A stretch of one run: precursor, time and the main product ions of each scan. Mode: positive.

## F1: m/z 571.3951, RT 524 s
strong (>30%): 313.2354 337.3065
medium (5-30%): 129.0535 201.1074 273.1697 314.2369 338.3070 465.3498 537.4199 555.4229

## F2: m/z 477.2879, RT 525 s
strong (>30%): 337.1493 475.2932 475.3702
medium (5-30%): 112.9665 116.0534 149.0210 177.0172 177.0631 197.0033 198.0063

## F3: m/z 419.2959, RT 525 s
strong (>30%): 127.1467 149.0218 167.0316 417.1892
medium (5-30%): 125.1306 150.0231 281.2423 282.2483 401.2128 402.2191

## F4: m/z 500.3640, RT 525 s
strong (>30%): 175.0129
medium (5-30%): 105.0284 176.0157 193.0228 315.1706 317.1805 455.3254 463.2914
weak (<5%): 453.3083 500.3614

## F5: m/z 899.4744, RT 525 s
strong (>30%): 105.0319 175.0150 177.0880 402.2102 441.3029 463.2958 477.3079 478.3116 896.5641 897.7204

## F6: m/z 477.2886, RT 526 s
strong (>30%): 337.1516 475.2921 475.3735
medium (5-30%): 156.1335 173.0856 176.0117 196.9954 335.2263 338.1551 339.1521

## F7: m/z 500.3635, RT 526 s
strong (>30%): 175.0130 315.1700
medium (5-30%): 176.0171 193.0223 316.1722 455.3305 463.2898
weak (<5%): 199.1642

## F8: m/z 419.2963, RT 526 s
strong (>30%): 98.9810 127.1457 149.0226 217.1538 401.2126 417.1863
medium (5-30%): 129.0509 150.0224 171.1320 255.1902

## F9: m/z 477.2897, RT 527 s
strong (>30%): 337.1510 475.3745
medium (5-30%): 120.0103 175.0145 177.0181 196.9944 338.1552 339.1534 355.1615 475.2836

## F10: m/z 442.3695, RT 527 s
strong (>30%): 307.2611
medium (5-30%): 145.1206 163.1301 175.0134 245.2249 263.2339 308.2651 309.2746
weak (<5%): 425.3600

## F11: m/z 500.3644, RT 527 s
strong (>30%): 175.0138
medium (5-30%): 176.0161 193.0237 315.1703 455.3257
weak (<5%): 199.1698 316.1737 456.3278

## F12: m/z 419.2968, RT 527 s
strong (>30%): 149.0213
medium (5-30%): 121.0268 127.1457 150.0256 167.0315 255.1933 293.1725 399.3412 417.1873
weak (<5%): 129.0526

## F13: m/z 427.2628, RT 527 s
strong (>30%): 307.2590
medium (5-30%): 101.0948 245.2257 299.1815 308.2622 309.2768 310.2837 384.9706 409.3373 425.2853

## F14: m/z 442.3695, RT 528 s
strong (>30%): 175.0138 307.2610
medium (5-30%): 145.1225 163.1314 245.2255 263.2353 299.1756 308.2649 309.2725 425.3560

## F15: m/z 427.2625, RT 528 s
strong (>30%): 246.2257 307.2591
medium (5-30%): 107.0860 110.1025 119.0864 245.2193 263.2303 308.2646 409.3401 425.3528

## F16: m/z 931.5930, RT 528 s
strong (>30%): 477.3089
medium (5-30%): 175.0121 196.9948 337.1504 475.3734 478.3108 479.3103
weak (<5%): 315.1678 338.1568 456.3285

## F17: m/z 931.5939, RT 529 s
strong (>30%): 477.3086
medium (5-30%): 175.0128 196.9960 337.1517 478.3104
weak (<5%): 455.3259 456.3317 479.3149

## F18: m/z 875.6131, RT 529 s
strong (>30%): 421.3258
medium (5-30%): 422.3296 423.3291 477.3071 478.3133
weak (<5%): 337.1504 419.3121 427.2803

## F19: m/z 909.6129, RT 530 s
strong (>30%): 175.0140 315.1699 455.3251
medium (5-30%): 176.0168 316.1728 456.3288
weak (<5%): 193.0243 457.3332

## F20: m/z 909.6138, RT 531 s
strong (>30%): 175.0139 315.1698 455.3253
medium (5-30%): 176.0163 316.1727 456.3294

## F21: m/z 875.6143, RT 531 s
strong (>30%): 421.3271
medium (5-30%): 422.3292 423.3297 477.3069 478.3107
weak (<5%): 175.0131 337.1519

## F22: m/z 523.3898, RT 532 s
strong (>30%): 243.0974 383.2541 479.3138
medium (5-30%): 145.1203 175.0150 244.1000 384.2566 385.2590 480.3130 521.2116

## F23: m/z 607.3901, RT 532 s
strong (>30%): 115.1107 135.0799 173.1547 185.1344 231.1881 289.2377 423.3569 441.3084 471.2373 605.4141

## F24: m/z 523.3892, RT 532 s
strong (>30%): 243.0968 383.2526
medium (5-30%): 145.1199 244.1028 245.1021 346.9199 384.2576 479.3159 480.3168 521.2130

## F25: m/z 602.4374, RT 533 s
strong (>30%): 327.2505 328.2528 343.1739 585.4339
medium (5-30%): 101.0583 111.0420 129.0530 215.1253 455.2960 473.3074

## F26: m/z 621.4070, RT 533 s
strong (>30%): 186.1232 264.2322 457.3105 495.2919 601.4371 618.2870 619.4092
medium (5-30%): 131.0585 327.1936 600.4490

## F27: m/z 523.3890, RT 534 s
strong (>30%): 243.0963 383.2526
medium (5-30%): 131.1070 145.1201 239.1402 244.0977 384.2580 385.2590 479.3114 521.2139

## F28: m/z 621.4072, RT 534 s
strong (>30%): 273.2010 285.2062 285.8614 329.1616 477.2926 619.4177
medium (5-30%): 105.0345 263.9609 274.2030 565.4921

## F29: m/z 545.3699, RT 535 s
strong (>30%): 185.1124 265.0803 405.2326 477.3008
medium (5-30%): 175.0110 186.1162 223.1550 315.1656 325.3264 478.3221

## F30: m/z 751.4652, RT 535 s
strong (>30%): 125.0631 273.1702 311.2876 312.2942 337.1013
medium (5-30%): 141.1110 275.1744 402.2161 525.3494 730.5119

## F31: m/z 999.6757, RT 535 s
strong (>30%): 265.0799 405.2354 545.3923 546.3951
medium (5-30%): 185.1114 266.0816 406.2392
weak (<5%): 337.1013 407.2442 547.3970

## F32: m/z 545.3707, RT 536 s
strong (>30%): 185.1122 265.0759
medium (5-30%): 146.9806 187.1172 250.9370 266.0834 455.3180 477.3038 478.3200 486.8071

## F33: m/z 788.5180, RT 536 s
strong (>30%): 313.2347 337.1018
medium (5-30%): 101.0569 111.0421 129.0517 201.1087 314.2356 338.1049 513.3424 514.3438

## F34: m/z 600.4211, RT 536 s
strong (>30%): 133.0616 189.0536 225.0743 281.1349 299.1472 327.2484 411.2723
medium (5-30%): 177.0898 412.2751 467.3328

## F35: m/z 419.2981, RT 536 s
strong (>30%): 149.0215
medium (5-30%): 121.0281 127.1469 150.0245
weak (<5%): 111.0425 171.1335 255.1912 275.1592 417.1892

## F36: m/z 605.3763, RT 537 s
strong (>30%): 105.0676 135.0753 161.0554 173.1499 214.1517 226.0793 269.7164 313.2355 597.9443 602.4359

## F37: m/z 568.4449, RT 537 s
strong (>30%): 523.4095 524.4146
medium (5-30%): 116.0797 145.1186 243.0956 383.2522 384.2567 525.4114 526.4161
weak (<5%): 98.9831

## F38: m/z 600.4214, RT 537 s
strong (>30%): 133.0629 161.0582 225.0735 281.1360 299.1467 327.2499 411.2723 412.2763
medium (5-30%): 189.0524 255.1925

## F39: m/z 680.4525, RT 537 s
strong (>30%): 327.0729 365.1345 366.1396 383.1369 439.2013 495.2687 663.4539 664.4529
medium (5-30%): 337.1042 384.1404

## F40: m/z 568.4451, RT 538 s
strong (>30%): 523.4102 524.4131
medium (5-30%): 145.1207 243.0959 383.2532 384.2581 525.4154

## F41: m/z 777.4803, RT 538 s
strong (>30%): 116.0844 173.1520 273.1642 289.2339 325.1937 365.1313 473.2863 495.2681 544.3566 757.5398

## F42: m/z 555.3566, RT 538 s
strong (>30%): 177.0885
medium (5-30%): 105.0317 123.0409 178.0917
weak (<5%): 134.9680 136.0882 327.2441 379.0706 507.4172 510.4056

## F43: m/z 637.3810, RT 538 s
strong (>30%): 114.1253 159.1213 275.2060 395.3696 396.3654 413.3710 575.2510 583.4738 635.4397 635.5446

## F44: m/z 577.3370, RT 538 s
strong (>30%): 105.0325 123.0414 177.0887 187.1200 338.1946
medium (5-30%): 113.1102 140.1137 195.1289 278.2188 334.1205

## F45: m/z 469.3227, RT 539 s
strong (>30%): 175.0140
medium (5-30%): 315.1690 455.3240
weak (<5%): 176.0171 193.0219

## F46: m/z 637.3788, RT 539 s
strong (>30%): 223.0273 248.8878 311.2993 395.3640 414.3760 428.2321 450.3910 588.3604 635.4481 635.5451

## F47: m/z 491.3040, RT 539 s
strong (>30%): 193.1150 244.9515 275.1367 279.0950 317.1627 337.1070 337.1521 341.3364 351.1774 353.2440

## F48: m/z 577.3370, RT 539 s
strong (>30%): 105.0315 177.0896 264.1184 280.1137 441.2926
medium (5-30%): 123.0415 154.0931 178.0909 227.2034 575.4272

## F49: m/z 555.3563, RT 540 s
strong (>30%): 177.0891
medium (5-30%): 105.0314 123.0424 178.0937

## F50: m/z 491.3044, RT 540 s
strong (>30%): 175.0142 196.9969 224.1094 322.1320 337.1505 338.1574 351.1644 354.2388 460.6727
medium (5-30%): 421.3216

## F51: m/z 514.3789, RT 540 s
strong (>30%): 175.0133 477.3065
medium (5-30%): 176.0166 177.0878 193.0219 315.1681 316.1755 329.1851 330.1883 469.3409

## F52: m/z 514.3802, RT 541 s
strong (>30%): 175.0140
medium (5-30%): 176.0162 177.0882 193.0225 315.1707 329.1870 469.3386 470.3472 477.3067
weak (<5%): 471.3531

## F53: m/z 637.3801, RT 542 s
strong (>30%): 115.1151 173.1517 191.1036 193.0544 231.0708 309.2918 311.1723 361.9288 635.4503 635.5648

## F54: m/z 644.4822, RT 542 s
strong (>30%): 177.0896 177.1134 227.1467 235.1444 297.2728 345.2607 365.1301 473.3051 577.3549 599.4487

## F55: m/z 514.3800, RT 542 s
strong (>30%): 175.0136
medium (5-30%): 177.0880 193.0231 255.1203 315.1696 316.1744 329.1846 469.3412 470.3443
weak (<5%): 176.0179

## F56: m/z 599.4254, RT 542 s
strong (>30%): 129.0529 177.0881 255.1927 327.2501
medium (5-30%): 105.0326 201.1088 328.2507 329.1568 345.2609 473.3075

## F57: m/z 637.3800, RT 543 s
strong (>30%): 153.0880 173.1483 177.0975 210.0797 212.1741 214.1537 270.7159 415.1599 429.2327 635.4422

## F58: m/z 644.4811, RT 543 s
strong (>30%): 163.0720 181.0843 207.0610 253.0690 255.2311 271.0809 309.2765 333.2091 495.3293 599.4428

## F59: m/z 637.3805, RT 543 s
strong (>30%): 115.1101 141.1105 173.1529 177.0912 231.1941 243.1741 635.4435
medium (5-30%): 272.1921 330.2361 383.2013

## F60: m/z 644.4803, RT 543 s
strong (>30%): 253.0693 271.0775
medium (5-30%): 153.0535 207.0656 210.0883 235.0576 272.0818 327.2552 383.2055 495.3275

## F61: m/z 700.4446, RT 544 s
strong (>30%): 163.0746 173.0613 229.1191 246.1431 256.1304 309.2762 320.1547 325.1292 343.1572 416.1913

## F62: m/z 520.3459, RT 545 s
strong (>30%): 145.1196 243.0966 363.1652 383.2531 477.3104 478.3109
medium (5-30%): 98.9822 251.0423 364.1655 503.3336

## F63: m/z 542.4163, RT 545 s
strong (>30%): 133.1013 151.0711 181.0529 185.1126 199.0558 239.1617 255.1189 265.0778
medium (5-30%): 425.3120 540.4076

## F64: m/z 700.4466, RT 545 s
strong (>30%): 163.0747 177.0869 201.1277 228.1378 246.1471 309.2729 320.1442 365.1415 376.2117 416.1996

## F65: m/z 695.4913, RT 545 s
strong (>30%): 228.1350 320.1498 376.2092 506.3456
medium (5-30%): 200.1498 246.1469 256.1312 394.2184 395.2220 507.3475

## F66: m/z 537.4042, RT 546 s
strong (>30%): 145.1189 243.0965 383.2535 397.2686 398.2777 493.3302
medium (5-30%): 140.9976 244.0982 535.3282 535.3896

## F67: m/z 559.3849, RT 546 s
strong (>30%): 141.1100 185.1115 201.1097 265.0787 273.1660 339.3239 340.3263 491.3216 540.4255
medium (5-30%): 175.0220

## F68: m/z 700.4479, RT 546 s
strong (>30%): 141.1116 201.1242 228.1349 309.2775
medium (5-30%): 163.0729 215.1585 274.1417 343.1475 377.1985 528.3221

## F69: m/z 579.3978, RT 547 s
strong (>30%): 537.4250 577.3586
medium (5-30%): 111.9860 177.0904 243.0984 277.9303 340.3316 397.2638 491.3224 576.3358

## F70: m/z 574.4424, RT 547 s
strong (>30%): 273.1642 339.3233
medium (5-30%): 111.0429 129.0535 201.1099 340.3250 357.3289 491.3178 539.4238 557.4407

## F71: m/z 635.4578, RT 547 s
strong (>30%): 635.4498
medium (5-30%): 173.1488 626.9788 627.4731 629.4521 633.4324
weak (<5%): 117.0892 629.9490 632.4931 632.5712

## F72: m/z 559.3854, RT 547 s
strong (>30%): 141.1104 177.0875 185.1115 265.0790 339.3228 340.3262
medium (5-30%): 96.0888 178.0890 491.3314 539.4256

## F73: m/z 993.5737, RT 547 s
strong (>30%): 313.2310 481.2736 514.3422 535.3209 569.2521 681.3775 682.3898 735.4331 821.5219 881.4825

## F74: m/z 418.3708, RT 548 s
strong (>30%): 283.2609
medium (5-30%): 149.0212 284.2634 401.3596
weak (<5%): 285.2653 401.2168 402.3654

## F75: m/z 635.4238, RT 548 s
strong (>30%): 115.1102 173.1521 214.1526 231.1954 233.1711 243.1696 270.2156 272.1945 283.2635 327.7669

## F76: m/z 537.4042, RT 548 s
strong (>30%): 145.1207 177.0869 243.0982 383.2531 397.2688
medium (5-30%): 98.9810 105.0318 384.2578 398.2728 535.4097

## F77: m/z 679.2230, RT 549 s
strong (>30%): 337.1021 365.1336
medium (5-30%): 283.2655 313.2744 338.1042 366.1356 367.1394
weak (<5%): 279.1329 663.4500 677.4072

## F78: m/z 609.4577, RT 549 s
strong (>30%): 112.0858 141.1123 202.1210 276.1219 294.1302 350.1957
medium (5-30%): 193.1187 295.1320 341.2667 351.1965

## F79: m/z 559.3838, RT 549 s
strong (>30%): 167.1039 185.1127 255.2311 265.0796 321.9821 557.3082
medium (5-30%): 135.1181 141.1133 293.1683 397.2930

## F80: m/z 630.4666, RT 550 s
strong (>30%): 341.2664 613.4633 614.4678
medium (5-30%): 111.0425 255.1934 283.2620 342.2719 359.2749 469.3125 487.3221

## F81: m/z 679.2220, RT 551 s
strong (>30%): 365.1328
medium (5-30%): 283.2581 337.1025 338.1047 366.1360
weak (<5%): 279.1305 339.1071 367.1419 521.4067 676.6012

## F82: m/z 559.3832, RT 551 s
strong (>30%): 177.0897 231.2007 265.0780 327.8163 441.3028 491.3229 492.3193 493.3880 501.6758 557.4304

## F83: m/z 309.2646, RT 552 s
strong (>30%): 91.0545 95.0840 107.9664 123.1208 158.9634 193.1565 201.1625 227.1981 281.0748 293.2058

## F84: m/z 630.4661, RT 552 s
strong (>30%): 341.2672 613.4633
medium (5-30%): 111.0418 129.0532 255.1932 342.2687 343.1700 469.3143 487.3243 614.4692

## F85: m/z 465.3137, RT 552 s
strong (>30%): 175.0124
medium (5-30%): 98.9850 119.0865 123.9340 168.9827 310.1209 313.1918 323.3035 383.3155 463.3393

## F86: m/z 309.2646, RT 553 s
strong (>30%): 99.0404 109.0620 111.0413 141.1205 175.1441 177.1663 202.1168 243.9352 293.2058 307.1571

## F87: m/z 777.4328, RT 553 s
strong (>30%): 105.0315 123.0426 177.0882 377.1920 399.1765 400.1766 417.1825 418.1911 497.1539 757.4926

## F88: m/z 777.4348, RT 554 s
strong (>30%): 105.0322 175.0082 177.0883 261.1221 377.1917 399.1763 417.1844 418.1891 497.1551 757.4933

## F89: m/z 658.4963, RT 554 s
strong (>30%): 129.0498 175.1476 177.0879 255.1910 283.2598 309.2766 341.2636 365.1321 592.4862 613.4619

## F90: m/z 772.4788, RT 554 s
strong (>30%): 177.0888 377.1938 755.4843
medium (5-30%): 105.0324 111.0405 123.0404 378.1969 497.1498 615.3320 756.4883

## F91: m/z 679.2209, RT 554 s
strong (>30%): 337.1028 365.1338 366.1356
medium (5-30%): 283.2631 338.1038
weak (<5%): 339.1047 367.1380 676.6049

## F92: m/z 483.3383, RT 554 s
strong (>30%): 175.0127
medium (5-30%): 98.0772 141.1100 176.0168 177.0986 193.0233 315.1768 329.1815 469.3409
weak (<5%): 146.9107

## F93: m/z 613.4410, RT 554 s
strong (>30%): 177.0886 341.2662
medium (5-30%): 101.0580 105.0307 111.0444 129.0533 215.1220 255.1928 342.2683 569.3916

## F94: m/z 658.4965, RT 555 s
strong (>30%): 129.0565 137.0943 267.0840 272.7018 341.2644 359.2784 402.2619 411.3587 613.4750 656.4948

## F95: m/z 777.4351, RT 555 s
strong (>30%): 105.0323 175.0088 177.0899 377.1934 378.1952 399.1759 417.1857 418.1883 497.1510
medium (5-30%): 261.1171

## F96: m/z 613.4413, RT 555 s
strong (>30%): 341.2672 342.2693
medium (5-30%): 101.0582 111.0418 129.0541 177.0877 215.1246 255.1923 343.1719 487.3302

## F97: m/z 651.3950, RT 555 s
strong (>30%): 337.1026 338.1051
medium (5-30%): 117.0923 173.1562 247.1626 341.7663 365.1305 648.4261 648.4872 649.4666

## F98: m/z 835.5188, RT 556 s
strong (>30%): 111.0434 365.1366 366.1350 495.2894 563.3590 709.4123 710.4166 831.6021 832.6054 833.5517

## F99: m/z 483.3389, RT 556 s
strong (>30%): 175.0137
medium (5-30%): 141.1123 157.0011 176.0186 193.0232 315.1668
weak (<5%): 177.0155 217.1404 329.1907 465.3745

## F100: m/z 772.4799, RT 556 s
strong (>30%): 177.0894 377.1928 755.4840
medium (5-30%): 105.0332 178.0922 201.1097 255.1561 337.1007 378.1943 756.4901

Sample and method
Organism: Homo sapiens
Mass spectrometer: maXis
Material: skin swab
Data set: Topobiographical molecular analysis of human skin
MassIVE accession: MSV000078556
